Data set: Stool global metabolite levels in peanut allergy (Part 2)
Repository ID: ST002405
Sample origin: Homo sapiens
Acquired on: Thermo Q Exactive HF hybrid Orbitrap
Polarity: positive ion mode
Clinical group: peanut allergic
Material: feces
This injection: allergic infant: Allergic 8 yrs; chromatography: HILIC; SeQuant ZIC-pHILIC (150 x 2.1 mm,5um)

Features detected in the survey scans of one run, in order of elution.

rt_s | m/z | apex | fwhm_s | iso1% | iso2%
1653 | 250.8442 | 1.7e5 | 31 | - | -
1653 | 243.9797 | 1.6e5 | 46 | - | -
1653 | 676.6602 | 1.1e5 | 21 | - | -
1654 | 538.7466 | 3.4e5 | 9 | - | -
1654 | 378.7872 | 3.1e5 | 16 | - | -
1654 | 176.9174 | 2.4e5 | 15 | - | -
1654 | 250.8423 | 1.7e5 | 36 | - | -
1654 | 98.9264 | 1.5e5 | 33 | - | -
1654 | 738.6548 | 1.4e5 | 19 | - | -
1656 | 278.8297 | 5.8e5 | 24 | - | -
1656 | 370.7521 | 1.8e5 | 22 | - | -
1658 | 298.8145 | 2.1e5 | 31 | - | -
1658 | 360.8121 | 1.8e5 | 33 | - | -
1658 | 240.8728 | 1.4e5 | 26 | - | -
1659 | 340.8290 | 6.4e5 | 24 | - | -
1659 | 476.7425 | 4.1e5 | 19 | - | -
1659 | 638.7011 | 4.0e5 | 19 | - | -
1659 | 440.7844 | 2.9e5 | 22 | 10 | 16
1659 | 414.7419 | 1.9e5 | 19 | - | -
1659 | 360.8153 | 1.6e5 | 25 | - | -
1659 | 478.7450 | 1.4e5 | 18 | - | -
1659 | 414.7456 | 1.3e5 | 24 | - | -
1659 | 370.7556 | 1.2e5 | 22 | - | -
1659 | 738.6615 | 1.2e5 | 21 | - | -
1659 | 146.9808 | 1.1e5 | 13 | - | -
1660 | 538.7435 | 4.6e5 | 21 | 8 | 40
1662 | 234.8399 | 4.8e5 | 19 | - | -
1662 | 316.7866 | 2.9e5 | 18 | - | -
1662 | 316.7842 | 2.8e5 | 26 | - | -
1662 | 322.8565 | 2.0e5 | 35 | - | -
1662 | 260.8586 | 1.9e5 | 33 | - | -
1662 | 243.9815 | 1.3e5 | 46 | - | -
1663 | 180.8716 | 6.6e5 | 25 | - | -
1663 | 140.9178 | 4.5e5 | 29 | - | -
1663 | 94.9133 | 2.9e5 | 14 | - | -
1663 | 298.8121 | 2.3e5 | 31 | - | -
1663 | 176.8324 | 2.2e5 | 6 | - | -
1663 | 640.7019 | 1.9e5 | 19 | - | -
1663 | 240.8745 | 1.5e5 | 28 | - | -
1663 | 478.7400 | 1.4e5 | 24 | - | -
1664 | 322.8590 | 1.8e5 | 35 | - | -
1668 | 94.9468 | 2.4e5 | 6 | - | -
1669 | 234.8403 | 2.8e5 | 11 | - | -
1670 | 94.9135 | 1.8e5 | 12 | - | -
1671 | 194.8772 | 4.4e5 | 44 | 6 | 11
1671 | 86.0970 | 1.5e5 | 11 | - | -
1671 | 378.7876 | 1.5e5 | 7 | - | -
1671 | 144.9279 | 1.2e5 | 17 | - | -
1674 | 94.9470 | 2.1e5 | 6 | - | -
1674 | 176.9184 | 1.3e5 | 5 | - | -
1676 | 162.8998 | 5.9e5 | 48 | - | -
1676 | 94.9468 | 1.9e5 | 7 | - | -
1679 | 94.9138 | 1.3e5 | 11 | - | -
1681 | 112.9318 | 1.2e5 | 27 | - | -
1684 | 153.9581 | 3.8e5 | 35 | - | -
1684 | 122.9460 | 1.6e5 | 23 | - | -
1685 | 74.0720 | 1.5e5 | 37 | - | -
1699 | 200.8943 | 1.4e5 | 13 | - | -
1704 | 146.9807 | 1.9e5 | 74 | - | -
1711 | 184.9204 | 1.4e5 | 31 | - | -
1719 | 234.0777 | 1.3e5 | 25 | - | -
1723 | 214.0911 | 1.1e5 | 50 | - | -
1735 | 250.0518 | 1.5e5 | 28 | - | -
1750 | 203.9561 | 1.2e5 | 27 | - | -
1763 | 214.0911 | 1.2e5 | 32 | - | -
1767 | 146.9807 | 1.4e5 | 16 | - | -
1771 | 116.0711 | 1.4e5 | 94 | - | -
1774 | 136.9502 | 1.4e5 | 63 | - | -
1791 | 116.0710 | 1.2e5 | 12 | - | -
